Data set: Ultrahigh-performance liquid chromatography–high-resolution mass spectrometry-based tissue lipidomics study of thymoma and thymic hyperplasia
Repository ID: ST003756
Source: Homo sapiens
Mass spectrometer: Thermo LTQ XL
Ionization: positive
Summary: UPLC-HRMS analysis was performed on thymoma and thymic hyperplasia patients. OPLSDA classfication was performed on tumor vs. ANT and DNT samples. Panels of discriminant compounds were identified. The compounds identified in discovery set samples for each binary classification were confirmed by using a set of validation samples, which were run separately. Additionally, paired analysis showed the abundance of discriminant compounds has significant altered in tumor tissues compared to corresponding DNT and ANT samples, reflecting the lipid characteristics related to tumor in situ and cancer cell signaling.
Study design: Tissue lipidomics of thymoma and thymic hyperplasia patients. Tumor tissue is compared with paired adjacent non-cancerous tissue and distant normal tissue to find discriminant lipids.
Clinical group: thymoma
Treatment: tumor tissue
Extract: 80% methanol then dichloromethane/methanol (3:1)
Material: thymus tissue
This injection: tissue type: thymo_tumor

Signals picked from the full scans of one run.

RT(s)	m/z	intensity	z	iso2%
7	145.169	6.9e4	-	-
11	117.138	4.4e4	-	-
14	111.091	4.6e4	-	-
15	113.107	6.6e4	-	-
24	102.129	5.9e3	-	-
27	384.346	6.9e4	-	-
27	488.392	6.1e3	-	-
28	650.393	3.2e4	-	-
28	672.406	2.6e4	-	-
28	716.933	1.2e4	-	-
28	985.929	1.2e4	-	-
28	1014.538	9.6e3	-	-
30	104.100	7.2e4	-	-
30	204.128	5.3e4	-	-
30	218.138	4.9e4	-	-
30	204.117	4.8e4	-	-
30	608.382	2.6e4	-	-
30	204.132	1.8e4	-	-
31	564.355	7.7e4	1	-
31	162.109	6.3e4	-	-
31	564.365	3.9e4	-	-
31	198.709	3.2e4	-	-
31	608.392	1.5e4	-	-
32	321.198	6.8e4	-	-
32	269.088	4.4e4	-	-
32	273.493	4.1e4	-	-
32	198.707	4.0e4	-	-
32	218.140	3.7e4	-	-
32	629.310	3.2e4	-	-
32	794.822	2.6e4	-	-
32	291.070	2.5e4	-	-
32	248.148	2.3e4	-	-
32	525.293	2.3e4	-	-
32	521.341	2.0e4	-	-
32	232.896	1.8e4	-	-
32	629.322	1.6e4	-	-
32	652.407	1.6e4	-	-
32	229.154	1.6e4	-	-
32	176.127	1.4e4	-	-
32	371.221	1.4e4	-	-
33	310.912	7.3e4	-	-
33	462.858	4.9e4	-	-
33	192.909	4.2e4	-	-
33	176.935	4.1e4	-	-
33	327.200	4.0e4	-	-
33	321.933	3.7e4	-	-
33	446.885	3.5e4	-	-
33	198.704	3.4e4	-	-
33	429.205	3.2e4	-	-
33	188.128	3.0e4	-	-
33	201.933	2.8e4	-	-
33	275.211	2.6e4	-	-
33	154.072	2.5e4	-	-
33	307.043	2.5e4	-	-
33	618.049	2.4e4	-	-
33	248.871	2.3e4	-	-
33	965.700	2.3e4	-	-
33	542.271	1.9e4	-	-
33	129.065	1.7e4	-	-
33	241.427	1.7e4	-	-
33	315.333	1.5e4	-	-
33	128.017	1.4e4	-	-
33	378.898	1.3e4	-	-
33	190.759	1.3e4	-	-
33	371.225	1.3e4	-	-
33	524.433	1.2e4	-	-
33	216.063	1.2e4	-	-
33	104.416	8.8e3	-	-
34	326.886	8.4e4	-	-
34	154.058	7.8e4	-	-
34	120.065	7.0e4	-	-
34	196.821	6.3e4	-	-
34	283.741	4.4e4	-	-
34	173.078	4.4e4	-	-
34	201.934	3.5e4	-	-
34	258.899	3.5e4	-	-
34	114.892	3.2e4	-	-
34	794.812	2.9e4	-	-
34	478.832	2.3e4	-	-
34	136.047	2.3e4	-	-
34	120.101	2.2e4	-	-
34	205.097	1.9e4	-	-
34	226.951	1.7e4	-	-
34	198.712	1.6e4	-	-
34	394.872	1.5e4	-	-
34	1142.280	1.3e4	-	-
34	372.257	1.2e4	-	-
34	281.325	1.0e4	-	-
34	218.211	7.3e4	-	-
34	189.052	7.2e4	-	-
34	106.049	4.2e4	-	-
34	342.859	3.1e4	-	-
34	242.925	2.9e4	-	-
34	124.922	2.0e4	-	-
34	171.028	2.0e4	-	-
34	172.133	1.7e4	-	-
34	176.999	1.6e4	-	-
34	260.186	1.1e4	-	-
34	207.997	1.1e4	-	-
34	133.096	9.6e3	-	-
35	152.022	7.8e4	-	-
35	150.058	5.2e4	-	-
35	156.042	4.2e4	-	-
35	200.068	4.0e4	-	-
35	203.150	3.5e4	-	-
35	100.075	3.1e4	-	-
35	409.160	2.8e4	-	-
35	274.872	2.5e4	-	-
35	117.073	1.9e4	-	-
35	135.002	1.3e4	-	-
35	196.901	8.9e3	-	-
36	811.305	6.3e4	-	-
36	258.110	5.8e4	-	-
36	287.244	4.3e4	-	-
36	551.271	2.5e4	-	-
36	290.268	2.5e4	-	-
36	130.049	2.5e4	-	-
36	133.060	2.4e4	-	-
36	167.089	2.2e4	-	-
36	546.278	1.5e4	-	-
36	150.977	1.5e4	-	-
37	497.245	2.0e4	-	-
37	528.267	1.9e4	-	-
37	113.293	1.6e4	-	-
37	432.295	9.5e3	-	-
38	175.119	7.4e4	-	-
38	147.112	6.6e4	-	-
38	576.313	4.7e4	1	-
38	198.701	2.7e4	-	-
38	710.455	2.7e4	1	-
38	530.272	2.2e4	-	-
38	818.406	1.6e4	-	-
38	406.350	1.2e4	-	-
38	400.280	1.1e4	-	-
38	217.097	1.0e4	-	-
38	532.287	6.2e3	-	-
39	618.323	2.5e4	-	-
39	453.144	2.1e4	-	-
39	108.060	1.6e4	-	-
39	453.138	1.6e4	-	-
39	560.332	1.3e4	-	-
39	707.924	1.1e4	-	-
39	797.473	1.0e4	-	-
39	828.948	9.9e3	-	-
39	264.066	7.7e3	-	-
40	846.438	7.8e4	1	-
40	540.304	7.3e4	1	-
40	518.323	1.9e4	-	-
40	476.261	1.8e4	-	-
40	483.246	1.5e4	-	-
40	762.404	1.5e4	-	-
40	784.417	1.3e4	-	-
40	244.263	1.2e4	-	-
40	806.932	1.1e4	-	-
40	546.302	1.0e4	-	-
41	644.449	5.4e4	1	-
41	156.076	2.7e4	-	-
41	432.211	2.2e4	-	-
41	785.513	2.2e4	-	-
41	432.265	2.1e4	-	-
41	729.926	2.1e4	2	-
41	773.954	1.7e4	2	-
41	851.542	1.7e4	2	-
41	415.201	1.5e4	-	-
41	603.054	1.4e4	3	-
41	830.042	1.4e4	-	-
41	518.284	1.1e4	-	-
41	391.351	1.0e4	-	-
41	115.068	9.3e3	-	-
41	574.038	7.4e3	-	-
42	286.310	4.5e4	-	-
42	719.472	4.4e4	1	-
42	807.513	3.6e4	2	-
42	196.823	3.0e4	-	-
42	764.002	2.5e4	2	-
42	829.527	2.5e4	2	-
42	304.299	1.8e4	-	-
42	198.698	1.7e4	-	-
42	134.044	1.5e4	-	-
42	168.123	1.5e4	-	-
42	740.391	1.3e4	-	-
42	873.554	1.2e4	2	-
42	839.994	1.2e4	-	-
42	718.883	1.1e4	-	-
42	474.283	9.7e3	-	-
42	795.980	9.7e3	2	-
42	104.116	7.4e3	-	-
42	828.443	7.0e3	-	-
42	697.449	6.6e4	2	-
42	741.475	6.3e4	2	-
42	719.462	5.5e4	2	-
42	763.487	5.2e4	2	-
42	675.436	4.3e4	2	-
42	785.501	4.1e4	2	-
42	697.460	3.2e4	-	-
42	256.263	3.1e4	-	-
42	751.939	2.7e4	2	-
42	316.283	2.1e4	-	-
42	288.289	2.1e4	-	-
42	685.900	2.0e4	2	-
